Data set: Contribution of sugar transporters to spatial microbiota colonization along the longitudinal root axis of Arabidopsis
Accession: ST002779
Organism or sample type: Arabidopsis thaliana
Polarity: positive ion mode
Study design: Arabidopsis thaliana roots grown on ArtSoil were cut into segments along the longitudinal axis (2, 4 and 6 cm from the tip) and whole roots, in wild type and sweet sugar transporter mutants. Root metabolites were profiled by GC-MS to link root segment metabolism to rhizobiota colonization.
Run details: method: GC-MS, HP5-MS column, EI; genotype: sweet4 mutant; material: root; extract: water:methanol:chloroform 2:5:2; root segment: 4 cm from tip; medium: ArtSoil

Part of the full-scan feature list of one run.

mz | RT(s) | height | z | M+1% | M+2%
274.2 | 1435 | 3.2e3 | - | - | -
110.1 | 1435 | 3.0e3 | - | - | -
302.2 | 1435 | 2.9e3 | - | - | -
92.1 | 1435 | 2.9e3 | - | - | -
227.1 | 1435 | 2.9e3 | - | - | -
113.0 | 1435 | 2.7e3 | - | - | -
288.2 | 1435 | 2.6e3 | - | - | -
128.0 | 1435 | 2.4e3 | - | - | -
234.2 | 1435 | 2.4e3 | - | - | -
233.1 | 1435 | 2.1e3 | - | - | -
89.0 | 1435 | 2.1e3 | - | - | -
142.0 | 1435 | 2.1e3 | - | - | -
239.0 | 1435 | 2.0e3 | - | - | -
345.1 | 1435 | 1.9e3 | - | - | -
176.0 | 1435 | 1.9e3 | - | - | -
216.1 | 1435 | 1.9e3 | - | - | -
104.0 | 1435 | 1.9e3 | - | - | -
153.1 | 1435 | 1.8e3 | - | - | -
182.0 | 1435 | 1.6e3 | - | - | -
112.0 | 1435 | 1.4e3 | - | - | -
167.0 | 1435 | 1.4e3 | - | - | -
173.1 | 1436 | 8.9e3 | - | - | -
111.1 | 1436 | 8.5e3 | - | - | -
146.1 | 1436 | 6.7e3 | - | - | -
185.1 | 1436 | 4.4e3 | - | - | -
162.1 | 1436 | 4.2e3 | - | - | -
247.2 | 1436 | 4.0e3 | - | - | -
195.0 | 1436 | 3.6e3 | - | - | -
245.2 | 1436 | 3.5e3 | - | - | -
205.1 | 1436 | 3.3e3 | - | - | -
156.0 | 1436 | 3.2e3 | - | - | -
287.2 | 1436 | 3.1e3 | - | - | -
231.1 | 1436 | 2.8e3 | - | - | -
139.1 | 1436 | 2.7e3 | - | - | -
181.0 | 1436 | 2.6e3 | - | - | -
228.1 | 1436 | 2.5e3 | - | - | -
219.1 | 1436 | 2.4e3 | - | - | -
395.3 | 1436 | 2.3e3 | - | - | -
200.1 | 1436 | 2.3e3 | - | - | -
116.0 | 1436 | 2.3e3 | - | - | -
101.0 | 1436 | 2.3e3 | - | - | -
367.3 | 1436 | 2.0e3 | - | - | -
243.1 | 1436 | 2.0e3 | - | - | -
190.1 | 1436 | 1.6e3 | - | - | -
284.1 | 1436 | 1.6e3 | - | - | -
124.0 | 1436 | 1.5e3 | - | - | -
72.1 | 1436 | 1.5e3 | - | - | -
98.0 | 1436 | 1.5e3 | - | - | -
289.2 | 1436 | 1.5e3 | - | - | -
353.3 | 1436 | 1.4e3 | - | - | -
301.2 | 1436 | 1.4e3 | - | - | -
68.0 | 1436 | 1.4e3 | - | - | -
138.1 | 1436 | 1.3e3 | - | - | -
471.4 | 1436 | 8.4e3 | 1 | 39 | 12
355.2 | 1436 | 6.3e3 | - | - | -
303.2 | 1436 | 5.0e3 | 1 | 27 | -
151.1 | 1436 | 4.0e3 | - | - | -
115.0 | 1436 | 3.7e3 | - | - | -
197.1 | 1436 | 3.7e3 | - | - | -
169.1 | 1436 | 3.3e3 | - | - | -
179.0 | 1436 | 3.3e3 | - | - | -
183.1 | 1436 | 2.6e3 | - | - | -
235.1 | 1436 | 2.4e3 | 1 | 27 | 28
150.1 | 1436 | 2.3e3 | - | - | -
194.0 | 1436 | 1.7e3 | - | - | -
369.2 | 1436 | 1.4e3 | - | - | -
168.0 | 1436 | 1.4e3 | - | - | -
152.0 | 1436 | 1.3e3 | - | - | -
257.1 | 1436 | 2.4e3 | - | - | -
141.1 | 1436 | 2.1e3 | - | - | -
346.0 | 1436 | 2.1e3 | - | - | -
211.0 | 1436 | 1.7e3 | - | - | -
232.0 | 1436 | 1.3e3 | - | - | -
315.0 | 1458 | 1.7e3 | - | - | -
221.1 | 1462 | 5.8e3 | - | - | -
295.0 | 1463 | 2.5e3 | - | - | -
369.1 | 1463 | 1.3e3 | - | - | -
222.0 | 1463 | 1.7e3 | - | - | -
430.1 | 1464 | 1.6e3 | - | - | -
121.0 | 1470 | 1.3e3 | - | - | -
145.0 | 1480 | 1.6e3 | - | - | -
279.0 | 1480 | 1.6e3 | - | - | -
358.0 | 1480 | 1.4e3 | - | - | -
243.0 | 1480 | 1.3e3 | - | - | -
295.1 | 1480 | 7.4e3 | - | - | -
431.1 | 1480 | 4.5e3 | 1 | 30 | 15
324.9 | 1480 | 2.2e3 | - | - | -
503.1 | 1481 | 4.7e3 | - | - | -
369.1 | 1481 | 4.3e3 | 1 | 40 | -
342.0 | 1481 | 3.1e3 | - | - | -
415.0 | 1481 | 2.6e3 | - | - | -
297.1 | 1481 | 2.0e3 | 1 | 33 | -
505.1 | 1481 | 1.9e3 | - | - | -
169.0 | 1481 | 1.5e3 | - | - | -
417.0 | 1481 | 1.5e3 | - | - | -
204.1 | 1481 | 4.0e3 | - | - | -
296.1 | 1481 | 2.9e3 | - | - | -
206.0 | 1481 | 1.9e3 | - | - | -
271.0 | 1481 | 1.6e3 | 1 | 31 | -
403.0 | 1481 | 1.6e3 | 1 | 44 | -
451.2 | 1481 | 1.3e3 | - | - | -
361.2 | 1481 | 7.9e3 | 1 | 33 | 16
504.1 | 1481 | 2.7e3 | - | - | -
401.0 | 1481 | 2.5e3 | - | - | -
284.0 | 1481 | 1.5e3 | - | - | -
205.0 | 1481 | 2.7e3 | - | - | -
437.1 | 1481 | 1.7e3 | 1 | 38 | 23
189.0 | 1482 | 1.4e3 | - | - | -
97.0 | 1488 | 2.7e3 | - | - | -
82.0 | 1493 | 1.4e3 | - | - | -
179.0 | 1497 | 3.2e3 | - | - | -
219.0 | 1497 | 3.1e3 | - | - | -
237.0 | 1497 | 1.3e3 | - | - | -
236.1 | 1497 | 2.8e3 | - | - | -
238.0 | 1497 | 1.9e3 | - | - | -
488.4 | 1497 | 1.4e3 | 1 | 43 | -
83.0 | 1500 | 2.3e3 | - | - | -
156.2 | 1505 | 1.5e3 | - | - | -
82.0 | 1523 | 1.3e3 | - | - | -
130.0 | 1528 | 1.7e3 | - | - | -
385.3 | 1528 | 2.2e3 | - | - | -
313.1 | 1529 | 1.9e3 | - | - | -
129.0 | 1530 | 7.2e3 | - | - | -
145.0 | 1530 | 2.1e3 | - | - | -
126.0 | 1533 | 1.6e3 | - | - | -
257.0 | 1541 | 1.4e3 | 1 | 26 | -
156.1 | 1542 | 1.3e3 | - | - | -
183.0 | 1543 | 1.4e3 | - | - | -
97.0 | 1543 | 2.7e3 | - | - | -
156.0 | 1545 | 1.8e3 | - | - | -
121.0 | 1547 | 1.3e3 | - | - | -
108.0 | 1549 | 1.3e3 | - | - | -
297.0 | 1550 | 2.1e3 | - | - | -
328.0 | 1550 | 1.7e3 | - | - | -
145.0 | 1550 | 2.3e3 | - | - | -
357.1 | 1551 | 4.2e3 | - | - | -
369.1 | 1551 | 3.0e3 | - | - | -
415.0 | 1551 | 2.0e3 | - | - | -
400.9 | 1551 | 1.9e3 | - | - | -
222.1 | 1551 | 4.7e3 | - | - | -
503.1 | 1551 | 3.6e3 | - | - | -
279.0 | 1551 | 1.3e3 | - | - | -
429.1 | 1551 | 9.1e3 | 1 | 46 | -
356.1 | 1551 | 6.1e3 | - | - | -
295.1 | 1551 | 5.7e3 | - | - | -
342.0 | 1551 | 2.5e3 | - | - | -
324.9 | 1551 | 1.8e3 | - | - | -
505.1 | 1551 | 1.5e3 | 1 | 32 | 25
431.1 | 1551 | 2.9e3 | - | - | -
223.0 | 1551 | 2.6e3 | - | - | -
296.0 | 1551 | 2.0e3 | - | - | -
504.1 | 1552 | 1.7e3 | - | - | -
126.0 | 1555 | 1.7e3 | - | - | -
316.2 | 1556 | 7.1e3 | - | - | -
158.0 | 1556 | 1.4e3 | - | - | -
175.1 | 1557 | 3.0e3 | - | - | -
190.0 | 1557 | 1.4e3 | - | - | -
95.1 | 1561 | 1.4e3 | - | - | -
183.1 | 1601 | 2.0e3 | - | - | -
328.0 | 1601 | 1.5e3 | - | - | -
